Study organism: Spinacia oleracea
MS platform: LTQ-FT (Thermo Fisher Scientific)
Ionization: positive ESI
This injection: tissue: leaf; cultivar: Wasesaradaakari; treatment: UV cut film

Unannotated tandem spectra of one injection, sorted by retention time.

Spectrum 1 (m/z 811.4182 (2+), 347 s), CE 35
#Mass, I
308.1068, 4
666.0732, 32
666.8241, 6
680.0053, 99
680.9478, 21
722.6932, 27
727.7221, 8
736.2255, 65
736.9312, 100
737.7855, 7
788.1036, 22
788.9411, 7
792.7224, 5
793.7498, 11
994.4302, 6
1065.3682, 11
1066.3823, 10
1164.5854, 22
1165.5409, 19
1166.5627, 4
1221.5867, 10
1222.5681, 10

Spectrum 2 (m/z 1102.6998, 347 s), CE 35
#Mass, I
339.1420, 5
391.2767, 7
485.3527, 17
486.3195, 17
504.0258, 4
505.2670, 4
536.3140, 4
607.4440, 12
608.2637, 8
638.1687, 3
647.2367, 14
648.3148, 29
665.2479, 69
666.2475, 100
746.3452, 5
835.2019, 6
891.7452, 8
892.7686, 9
971.4490, 8
989.4619, 6
1044.2593, 41
1084.5681, 31

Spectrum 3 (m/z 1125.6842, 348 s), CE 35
#Mass, I
864.4608, 4
865.5394, 3
899.7205, 2
950.5278, 2
995.0531, 2
995.8125, 3
996.6296, 8
1038.6223, 3
1039.6606, 6
1066.0146, 12
1066.7297, 37
1067.5754, 100
1068.5974, 7
1097.6060, 5
1106.6711, 7
1107.5739, 29

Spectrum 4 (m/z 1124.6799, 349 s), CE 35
#Mass, I
863.4569, 3
864.4821, 3
994.5132, 5
995.5262, 8
1037.7332, 3
1038.6263, 5
1065.5861, 48
1066.5314, 100
1067.4976, 7
1096.5527, 3
1105.7178, 13
1106.6345, 22

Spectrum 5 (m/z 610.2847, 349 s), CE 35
#Mass, I
174.1036, 3
195.1374, 17
224.1989, 3
236.1562, 7
336.2057, 2
348.3069, 2
365.2766, 13
366.2778, 4
368.2231, 10
397.2234, 79
398.3113, 20
434.2043, 2
436.1069, 12
437.2639, 3
448.2053, 100
449.1784, 22
577.1791, 19
578.2132, 7
591.4010, 2
592.2712, 3

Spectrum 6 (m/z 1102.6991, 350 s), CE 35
#Mass, I
339.0891, 4
372.2316, 4
485.2234, 9
486.2995, 18
504.3123, 6
515.2062, 4
536.3537, 5
599.1967, 5
607.2396, 4
608.3633, 10
632.9407, 6
647.2791, 17
648.3182, 32
665.2446, 90
666.2255, 100
834.4800, 4
891.5627, 4
892.4751, 6
893.4149, 8
989.4064, 5
1044.4198, 35
1084.4990, 37

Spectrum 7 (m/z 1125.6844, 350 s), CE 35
#Mass, I
864.5625, 2
865.5338, 4
950.6353, 2
995.6564, 4
996.6376, 8
1039.6432, 7
1063.5986, 3
1065.9159, 5
1066.7921, 40
1067.6144, 100
1068.5398, 7
1097.7432, 4
1106.7247, 8
1107.6061, 29
1108.6543, 2

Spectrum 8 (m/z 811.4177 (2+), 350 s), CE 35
#Mass, I
666.0737, 25
679.9954, 88
680.9559, 20
722.6470, 24
723.3499, 5
727.8449, 14
736.3193, 57
736.9662, 100
787.7359, 9
788.4141, 10
793.1137, 10
794.0272, 5
994.4426, 6
995.3790, 5
1065.4105, 10
1066.4249, 9
1164.4801, 22
1165.4871, 20
1166.4235, 5
1221.4922, 14
1222.4944, 14
1223.4785, 5

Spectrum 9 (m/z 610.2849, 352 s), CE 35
#Mass, I
174.2247, 3
192.1270, 2
195.1391, 16
224.2424, 3
236.1145, 7
348.0452, 2
365.2474, 11
366.2997, 4
368.1617, 10
369.2885, 2
397.2393, 78
398.2083, 19
434.2111, 2
436.1098, 13
437.2804, 2
448.2128, 100
449.2985, 23
577.1817, 17
578.2702, 7
591.2587, 2
592.2015, 3

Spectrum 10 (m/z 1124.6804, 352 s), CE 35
#Mass, I
863.3933, 3
864.4727, 3
898.4506, 2
949.5148, 2
994.5387, 8
995.5571, 8
1037.5251, 5
1038.5488, 6
1061.7583, 2
1065.5698, 87
1066.5530, 100
1067.6083, 5
1095.5276, 3
1096.5444, 3
1105.6169, 20
1106.6064, 25

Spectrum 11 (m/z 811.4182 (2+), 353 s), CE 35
#Mass, I
665.7588, 12
666.5283, 14
680.1019, 73
680.9321, 11
722.6193, 15
723.3908, 5
727.6909, 7
728.6015, 4
736.5714, 100
737.4129, 19
787.7413, 6
788.4911, 11
794.0020, 7
994.3945, 5
995.2654, 4
1065.4260, 6
1066.3810, 9
1164.5221, 16
1165.5193, 20
1166.5737, 7
1221.5028, 11
1222.4199, 10

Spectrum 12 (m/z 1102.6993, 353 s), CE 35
#Mass, I
339.3022, 8
340.2568, 4
389.3459, 4
485.2495, 15
486.2742, 14
487.2037, 5
607.1993, 11
608.2523, 9
647.1912, 11
648.2957, 27
665.2146, 50
666.2685, 100
860.4651, 4
874.1840, 5
875.3378, 4
892.0188, 8
892.9915, 6
971.1284, 5
989.2534, 6
1043.5116, 3
1044.3519, 22
1084.5287, 25

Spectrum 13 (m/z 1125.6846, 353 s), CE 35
#Mass, I
865.5332, 3
899.2999, 2
995.5107, 5
996.4736, 10
1038.4551, 3
1039.5886, 6
1063.7290, 2
1065.5010, 3
1066.5653, 42
1067.5275, 100
1068.5295, 8
1097.7079, 3
1106.5363, 9
1107.5521, 30
1108.6521, 2

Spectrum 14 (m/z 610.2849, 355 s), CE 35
#Mass, I
195.1768, 14
224.1246, 3
236.1961, 7
365.1995, 12
366.2490, 4
368.2880, 9
397.2218, 77
398.2625, 18
404.1232, 2
434.1978, 3
436.1115, 13
437.2016, 2
448.1871, 100
449.1999, 21
577.2128, 19
578.2558, 7
592.1915, 3

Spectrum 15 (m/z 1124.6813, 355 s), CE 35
#Mass, I
863.4744, 2
864.4467, 3
949.5453, 2
994.5547, 4
995.5662, 8
1037.6656, 3
1038.5627, 5
1065.5789, 41
1066.5405, 100
1067.6152, 7
1096.5857, 3
1105.5583, 8
1106.5793, 25

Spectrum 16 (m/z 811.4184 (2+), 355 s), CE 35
#Mass, I
308.3290, 3
666.0671, 31
680.0170, 70
680.8816, 11
722.6608, 19
723.5769, 4
727.6774, 6
736.5757, 100
737.4453, 18
787.7773, 7
788.5159, 11
793.2970, 5
794.0552, 4
994.3884, 5
1065.3445, 8
1066.4286, 9
1164.5023, 17
1165.4844, 15
1166.5005, 6
1221.4795, 10
1222.4401, 10
1223.5743, 5

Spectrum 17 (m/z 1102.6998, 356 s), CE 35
#Mass, I
339.1077, 5
340.2630, 7
485.3563, 10
486.3517, 18
487.2439, 5
536.3087, 4
599.3784, 4
607.2216, 9
608.4105, 9
633.1783, 6
647.3220, 16
648.3595, 28
665.1362, 50
666.2050, 100
859.7354, 4
874.2749, 6
891.2729, 4
892.2805, 10
893.3872, 4
971.0844, 6
1044.4321, 30
1084.5896, 40

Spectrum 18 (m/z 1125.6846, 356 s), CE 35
#Mass, I
865.6360, 3
900.5356, 2
950.6040, 3
995.5110, 3
996.5310, 10
1039.1000, 2
1039.7089, 6
1065.7870, 3
1066.7523, 21
1067.5924, 100
1068.5697, 6
1097.7185, 3
1107.5237, 32

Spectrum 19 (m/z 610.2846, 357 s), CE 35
#Mass, I
174.1070, 3
195.1587, 14
224.2632, 3
236.2268, 7
336.2875, 2
365.2380, 13
366.2859, 4
368.0532, 8
397.1807, 71
398.2522, 16
404.1591, 2
434.2228, 3
436.1046, 12
437.2321, 2
448.2085, 100
449.1932, 21
577.2151, 16
578.2808, 6
592.2518, 3

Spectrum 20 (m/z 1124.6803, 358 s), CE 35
#Mass, I
863.4694, 3
864.4246, 3
898.5023, 3
949.6096, 2
994.5422, 8
995.5535, 8
1037.5848, 6
1038.6497, 6
1062.6707, 2
1065.5361, 86
1066.5616, 100
1067.6638, 4
1095.5369, 3
1096.5679, 3
1105.5740, 20
1106.5607, 28

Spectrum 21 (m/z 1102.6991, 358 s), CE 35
#Mass, I
339.1632, 10
392.3452, 8
485.2482, 25
486.1978, 39
487.1260, 11
505.2610, 6
536.2352, 10
537.1294, 6
607.2854, 15
608.2686, 15
620.1371, 6
647.3637, 13
648.3198, 30
665.2370, 96
666.3405, 100
874.3269, 6
892.4760, 6
893.1974, 12
971.4539, 6
1043.9711, 16
1044.6090, 29
1084.6108, 46

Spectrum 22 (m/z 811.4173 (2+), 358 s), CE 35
#Mass, I
439.0850, 3
666.0886, 25
666.9352, 5
679.7780, 37
680.4710, 43
722.6446, 18
723.3597, 4
728.0037, 6
736.5693, 100
737.4301, 16
788.0992, 16
789.0571, 3
793.5604, 8
994.3508, 4
995.4262, 4
1065.3840, 9
1066.4119, 7
1164.4777, 18
1165.5245, 17
1166.5101, 5
1221.5201, 11
1222.5417, 8

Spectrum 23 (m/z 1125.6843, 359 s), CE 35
#Mass, I
865.4436, 4
900.5536, 2
950.6536, 3
995.4731, 3
996.5225, 7
1039.5250, 5
1065.9193, 4
1066.7417, 26
1067.5989, 100
1068.6237, 5
1097.6467, 4
1107.4675, 29

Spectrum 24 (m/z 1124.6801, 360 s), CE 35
#Mass, I
863.6506, 2
864.5168, 4
899.4723, 2
949.5775, 2
994.6024, 4
995.5674, 7
1038.5237, 5
1062.7434, 2
1065.7153, 31
1066.5963, 100
1067.5562, 9
1096.5901, 3
1105.6902, 6
1106.6135, 26

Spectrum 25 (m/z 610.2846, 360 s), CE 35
#Mass, I
174.2245, 4
192.1916, 3
195.1324, 17
196.1451, 2
224.2287, 2
236.2396, 8
365.2237, 15
366.2426, 5
368.0938, 12
369.1926, 2
397.1788, 78
398.1950, 19
434.2614, 2
436.1519, 14
437.2333, 3
448.1409, 100
449.1631, 22
577.2458, 21
578.2485, 7
592.0964, 3

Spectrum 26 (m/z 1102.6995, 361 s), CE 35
#Mass, I
339.2251, 7
485.2972, 12
486.3033, 11
487.2456, 9
504.2591, 6
536.4355, 4
607.2933, 4
608.4689, 5
619.7139, 3
633.3726, 5
647.2640, 23
648.1957, 20
665.3645, 67
666.2984, 100
745.7868, 4
876.0585, 3
892.3982, 11
893.3807, 5
971.4763, 5
989.1892, 4
1044.3500, 25
1084.6057, 29

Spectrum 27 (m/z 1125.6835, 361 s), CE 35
#Mass, I
865.4801, 4
995.4447, 4
996.5045, 11
1038.7917, 2
1039.5763, 9
1063.5684, 4
1065.4595, 3
1066.9399, 55
1067.6434, 100
1068.5674, 10
1097.4935, 4
1106.9629, 7
1107.5996, 35
1108.6804, 2

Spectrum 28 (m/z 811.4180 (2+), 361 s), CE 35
#Mass, I
666.0114, 23
667.0607, 3
680.0497, 61
680.9815, 11
722.3249, 13
723.0136, 11
727.7217, 6
736.5647, 100
737.4567, 18
787.7307, 10
788.5287, 11
793.0804, 8
793.7769, 3
994.4039, 4
1065.4878, 8
1066.4021, 6
1164.5012, 22
1165.5444, 13
1166.5295, 3
1221.4878, 11
1222.4297, 6
1223.5122, 4

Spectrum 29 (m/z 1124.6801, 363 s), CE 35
#Mass, I
863.4646, 4
864.4886, 3
898.5201, 2
994.5950, 8
995.5922, 7
1037.5789, 6
1038.5996, 5
1062.7238, 2
1065.5720, 100
1066.5825, 93
1067.5010, 3
1095.5635, 3
1096.5847, 3
1105.5918, 25
1106.5901, 22

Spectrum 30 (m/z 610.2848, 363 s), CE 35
#Mass, I
174.0978, 3
195.1389, 15
224.1820, 2
236.1781, 8
336.2516, 3
348.1854, 2
365.2820, 14
366.2664, 4
368.1829, 9
369.2319, 2
397.2253, 81
398.2512, 19
434.2305, 3
436.1334, 13
437.2248, 2
448.2126, 100
449.2211, 20
577.2446, 19
578.2795, 7
591.3032, 2
592.2553, 3

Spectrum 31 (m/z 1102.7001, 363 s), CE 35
#Mass, I
339.0607, 9
340.1237, 6
485.3135, 18
486.2861, 22
487.2511, 5
505.4130, 6
607.3523, 8
608.2921, 7
633.2576, 4
647.2219, 17
648.2719, 23
665.1587, 68
666.1658, 100
835.1982, 4
891.3907, 6
892.3069, 9
893.2689, 7
971.3910, 7
989.4519, 5
1044.4363, 31
1074.4536, 5
1084.4216, 40

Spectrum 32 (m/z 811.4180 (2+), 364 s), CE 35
#Mass, I
308.1463, 5
666.0764, 26
666.9663, 6
680.0601, 75
680.9087, 18
722.3063, 11
723.0201, 16
727.5927, 7
736.5891, 100
737.3721, 22
788.1082, 17
788.9041, 5
793.1155, 7
793.9642, 6
994.3710, 5
1065.3896, 9
1066.3555, 6
1164.4946, 21
1165.4744, 18
1166.4451, 7
1221.5092, 11
1222.5059, 12

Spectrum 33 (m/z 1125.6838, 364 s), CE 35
#Mass, I
864.4978, 3
865.4709, 3
900.5428, 2
950.6555, 2
995.6389, 7
996.5508, 9
1038.4889, 4
1039.5808, 7
1063.7117, 2
1066.0330, 16
1066.7578, 67
1067.6321, 100
1068.6025, 5
1097.6079, 4
1106.5767, 18
1107.5786, 32

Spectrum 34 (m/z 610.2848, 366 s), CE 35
#Mass, I
174.1775, 3
192.2475, 2
195.0953, 16
236.2305, 8
336.1768, 2
365.1810, 12
366.2656, 5
368.1979, 10
397.2543, 81
398.2870, 17
413.2494, 2
434.1902, 2
436.1437, 14
437.1103, 3
448.1741, 100
449.1750, 22
577.2579, 21
578.2697, 6
592.2590, 3

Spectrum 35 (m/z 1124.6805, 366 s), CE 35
#Mass, I
863.4691, 5
864.4449, 4
994.5803, 7
995.5577, 8
1037.5862, 4
1038.6052, 6
1062.6980, 2
1065.5630, 78
1066.5792, 100
1067.6188, 6
1095.5862, 2
1096.5890, 4
1105.6097, 17
1106.5701, 24

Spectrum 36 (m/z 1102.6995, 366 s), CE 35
#Mass, I
339.0860, 7
340.0895, 5
391.2118, 6
485.4576, 13
486.3171, 23
487.1472, 9
504.2324, 8
505.3051, 4
536.0475, 4
598.4158, 4
608.3036, 13
632.2845, 6
647.2991, 20
648.2372, 16
665.2772, 75
666.3347, 100
875.1428, 5
892.0793, 9
971.4354, 6
989.5295, 7
1044.2405, 24
1084.4856, 30

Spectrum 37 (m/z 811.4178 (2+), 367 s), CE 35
#Mass, I
665.6882, 10
666.5016, 17
680.0150, 64
680.8621, 15
722.6447, 18
723.5812, 5
727.6374, 5
736.5383, 100
737.4231, 20
788.1014, 14
788.9363, 3
793.2180, 9
793.9919, 4
994.3698, 4
1065.4705, 9
1066.5120, 4
1164.4445, 18
1165.4888, 17
1166.5123, 5
1221.5283, 11
1222.5380, 9
1223.4407, 4

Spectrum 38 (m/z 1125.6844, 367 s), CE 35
#Mass, I
900.4791, 2
950.4962, 2
995.5037, 2
996.5454, 7
1039.5802, 5
1066.6924, 24
1067.5930, 100
1068.5690, 5
1097.6836, 3
1106.5173, 3
1107.6315, 32
1108.5818, 2

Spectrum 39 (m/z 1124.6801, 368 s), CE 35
#Mass, I
864.4946, 3
949.6193, 2
994.5000, 4
995.5826, 8
1037.7115, 3
1038.6271, 6
1065.5853, 37
1066.5857, 100
1067.6666, 5
1096.5403, 4
1105.5833, 8
1106.5894, 28

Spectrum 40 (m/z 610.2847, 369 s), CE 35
#Mass, I
174.1274, 3
195.1457, 15
224.2388, 3
236.1447, 8
336.2494, 2
348.2053, 2
365.2670, 11
366.2825, 4
368.2111, 8
397.2779, 77
398.2658, 16
434.2622, 2
436.1249, 13
437.2349, 3
448.2027, 100
449.1901, 20
577.2173, 18
578.3510, 7
592.2229, 3

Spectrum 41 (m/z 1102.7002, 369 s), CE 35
#Mass, I
372.2364, 5
485.2292, 7
486.2032, 22
487.1715, 5
504.2238, 5
536.3047, 5
598.4469, 5
607.3513, 11
608.2366, 15
619.4554, 5
632.3699, 7
647.2431, 20
648.2950, 36
665.2596, 69
666.3533, 100
875.3085, 4
892.0291, 6
893.1948, 10
971.3947, 6
989.5225, 7
1044.5112, 27
1084.5605, 38

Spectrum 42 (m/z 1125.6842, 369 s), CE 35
#Mass, I
865.3910, 3
900.5699, 2
950.5885, 3
995.7197, 3
996.5093, 9
1039.6497, 6
1063.6567, 2
1065.7839, 4
1066.7260, 31
1067.5815, 100
1068.5746, 6
1097.5488, 4
1107.4946, 36

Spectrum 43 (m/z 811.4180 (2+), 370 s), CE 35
#Mass, I
308.2341, 4
666.1925, 25
679.7094, 32
680.4555, 46
681.4127, 3
722.5806, 21
723.4659, 4
728.0927, 8
736.6008, 100
737.4122, 16
788.0508, 13
788.9324, 6
793.1249, 8
794.0245, 5
994.4238, 5
1065.4260, 8
1066.3821, 7
1164.4521, 18
1165.4406, 15
1221.4745, 8
1222.4707, 9
1223.4708, 4

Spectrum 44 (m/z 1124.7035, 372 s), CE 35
#Mass, I
617.2780, 37
996.0093, 30
1062.7546, 15
1066.4203, 100
1106.7664, 41
1107.6416, 31

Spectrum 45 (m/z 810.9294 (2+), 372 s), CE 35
#Mass, I
308.1640, 3
666.0371, 21
679.7236, 40
680.3239, 31
681.0011, 6
722.7321, 21
727.5306, 5
728.4632, 3
736.5269, 100
737.4710, 6
780.1580, 2
788.0806, 21
792.5599, 3
793.5356, 7
994.4179, 6
1065.4119, 9
1066.5204, 4
1136.4976, 2
1164.5289, 21
1165.5071, 12
1221.4666, 12
1222.5359, 7

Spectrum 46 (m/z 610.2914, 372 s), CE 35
#Mass, I
174.0728, 3
195.0871, 16
196.0356, 2
224.2027, 3
236.1391, 9
348.3316, 3
365.2343, 14
366.1433, 4
368.1490, 11
369.2148, 3
397.2433, 95
398.1923, 24
404.0728, 2
434.0690, 4
436.1526, 12
437.2773, 3
448.1786, 100
449.1971, 26
577.2089, 22
578.2079, 8
591.2351, 2
592.2319, 4

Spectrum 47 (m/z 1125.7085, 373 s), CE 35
#Mass, I
996.3760, 49
1067.9219, 100

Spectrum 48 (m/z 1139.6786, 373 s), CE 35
#Mass, I
879.5089, 2
914.5591, 3
1010.4180, 6
1053.6501, 4
1077.0779, 2
1081.4586, 100
1082.5522, 18
1111.4565, 3
1121.5160, 39
1122.6511, 3

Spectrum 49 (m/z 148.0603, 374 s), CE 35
#Mass, I
102.0945, 20
130.0761, 100

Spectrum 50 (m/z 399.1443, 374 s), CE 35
#Mass, I
136.2076, 5
250.1169, 100
264.0955, 3
298.0562, 39

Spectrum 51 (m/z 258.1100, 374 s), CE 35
#Mass, I
104.9754, 13
125.1590, 17
172.1519, 5
181.0392, 8
184.1693, 67
191.1176, 4
199.1802, 14
212.2402, 64
230.2725, 2
240.1984, 100
241.3010, 9

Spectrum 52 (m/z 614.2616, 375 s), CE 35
#Mass, I
273.2191, 10
311.3381, 16
334.2134, 23
355.3828, 39
375.2784, 15
400.3341, 100
433.5154, 25
452.2868, 50
465.2969, 32
481.1030, 41
491.4680, 36
567.3801, 22
595.3973, 58
597.1578, 42

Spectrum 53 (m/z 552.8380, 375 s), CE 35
#Mass, I
210.1903, 27
211.2050, 16
296.1215, 56
313.3267, 29
324.3281, 65
326.2999, 43
340.2065, 99
423.2461, 21
462.6897, 48
500.3061, 29
501.0914, 100

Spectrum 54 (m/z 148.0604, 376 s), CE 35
#Mass, I
102.1203, 19
130.0795, 100

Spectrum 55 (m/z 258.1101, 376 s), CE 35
#Mass, I
83.8706, 6
105.0340, 10
151.1002, 6
171.1610, 4
181.0473, 13
184.1874, 73
197.2414, 12
199.0875, 16
210.9280, 19
212.2445, 28
214.8183, 10
228.9612, 32
239.0385, 13
240.1047, 100
241.0880, 5

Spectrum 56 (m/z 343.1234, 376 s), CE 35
#Mass, I
104.1328, 3
163.1555, 10
170.8142, 2
205.0074, 2
217.0114, 2
274.8333, 3
306.1703, 5
307.0342, 7
314.9909, 24
324.2825, 14
325.0303, 100
326.0217, 8
327.9255, 2

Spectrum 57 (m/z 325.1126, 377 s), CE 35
#Mass, I
127.0350, 2
145.0758, 4
162.9754, 9
212.1940, 4
262.0103, 6
268.1353, 100
269.2377, 27
271.0325, 4
288.9149, 4
307.0731, 2

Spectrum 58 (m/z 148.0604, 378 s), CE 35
#Mass, I
102.2173, 21
130.0584, 100

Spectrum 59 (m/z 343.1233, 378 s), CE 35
#Mass, I
145.0169, 2
180.9046, 6
217.1815, 3
272.0746, 2
288.9237, 7
297.2922, 4
307.0235, 3
315.1470, 10
316.3669, 2
324.9099, 100
325.8429, 5
327.2299, 4

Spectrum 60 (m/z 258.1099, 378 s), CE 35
#Mass, I
104.9165, 9
108.9234, 4
155.0547, 5
172.9813, 3
174.0368, 7
179.1136, 6
184.1029, 39
198.9917, 44
211.2496, 3
212.1331, 57
220.9229, 9
223.0036, 29
226.2450, 4
230.1329, 41
239.2913, 33
240.2374, 100
